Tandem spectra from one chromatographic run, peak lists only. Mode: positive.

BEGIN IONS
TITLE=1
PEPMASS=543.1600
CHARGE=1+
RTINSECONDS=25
102.9498 45
136.0615 504
159.0277 999
191.8132 45
275.0753 77
291.0699 176
311.6629 44
END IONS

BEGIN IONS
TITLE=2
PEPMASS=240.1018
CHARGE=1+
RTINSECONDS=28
216.9904 13
224.2849 6
240.1018 999
END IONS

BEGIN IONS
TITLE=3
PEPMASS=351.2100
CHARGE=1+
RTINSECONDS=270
52.2658 35
72.2354 41
89.9434 47
90.9766 202
117.4157 47
118.2868 44
206.4352 45
206.4540 53
351.2129 999
END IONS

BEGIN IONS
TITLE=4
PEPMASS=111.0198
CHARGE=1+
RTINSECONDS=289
70.9420 385
70.9579 94
77.9988 53
87.0040 373
88.0042 999
88.9524 153
89.0019 236
97.0094 364
98.0072 96
END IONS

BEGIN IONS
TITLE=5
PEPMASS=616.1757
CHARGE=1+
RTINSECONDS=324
94.0445 28
127.0496 31
294.9031 30
342.0291 29
498.1481 190
499.1576 37
557.1628 560
558.1630 47
616.1755 999
END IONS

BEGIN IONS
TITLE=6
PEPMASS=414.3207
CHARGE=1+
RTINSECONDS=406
60.0447 127
67.0544 61
73.0102 51
80.9483 60
81.0700 115
83.0857 66
84.8779 53
95.0854 123
109.1010 81
121.1006 66
184.0739 80
191.9028 59
263.2375 101
280.2628 73
372.3078 76
414.3205 999
END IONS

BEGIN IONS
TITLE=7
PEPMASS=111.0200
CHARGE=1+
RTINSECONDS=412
70.9420 68
77.9989 64
87.0040 299
88.0042 999
89.0019 232
97.0094 387
98.0071 87
END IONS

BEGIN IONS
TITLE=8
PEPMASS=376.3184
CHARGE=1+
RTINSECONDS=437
57.0374 29
146.9899 31
298.9157 34
376.3184 999
END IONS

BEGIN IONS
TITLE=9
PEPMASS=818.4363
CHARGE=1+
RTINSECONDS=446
62.9821 145
88.9974 205
162.9067 113
184.0736 220
325.2109 999
326.2149 63
428.1613 57
END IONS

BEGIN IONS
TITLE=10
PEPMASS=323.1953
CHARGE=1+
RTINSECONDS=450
279.1037 51
281.1197 101
299.1289 33
300.1484 105
301.1455 215
319.1563 98
323.1951 999
END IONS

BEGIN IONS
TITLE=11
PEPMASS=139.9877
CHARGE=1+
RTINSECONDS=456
57.9352 154
74.0966 75
98.9612 98
116.9718 999
139.9877 46
END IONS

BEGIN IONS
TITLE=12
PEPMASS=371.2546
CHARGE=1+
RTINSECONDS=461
53.0580 20
57.0705 18
77.9729 23
122.8892 23
133.8738 25
184.0732 104
245.9542 27
292.2974 41
371.2545 999
END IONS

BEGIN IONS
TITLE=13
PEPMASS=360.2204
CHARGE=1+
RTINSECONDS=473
319.1937 999
320.1976 113
337.2046 698
338.2069 102
END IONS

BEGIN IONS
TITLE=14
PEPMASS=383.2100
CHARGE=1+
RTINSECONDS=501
132.9955 269
144.9957 127
169.0315 76
172.9893 266
176.9851 480
183.0476 125
187.0057 684
188.0079 79
191.0005 999
192.0027 191
192.9984 71
201.0211 411
205.0164 538
225.0942 74
339.1621 235
341.1784 480
342.1831 159
343.1745 71
END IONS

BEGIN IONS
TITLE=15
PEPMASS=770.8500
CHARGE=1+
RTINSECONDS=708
90.9766 467
158.9639 513
195.0029 53
226.9515 999
362.9265 167
END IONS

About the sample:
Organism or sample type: Mus musculus
Instrument: Q Exactive
Preparation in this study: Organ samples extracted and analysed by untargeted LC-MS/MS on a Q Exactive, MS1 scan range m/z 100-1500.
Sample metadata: sex: female
Title: ABX 3D Mouse Plates 22-28
Keywords: 3DMouse
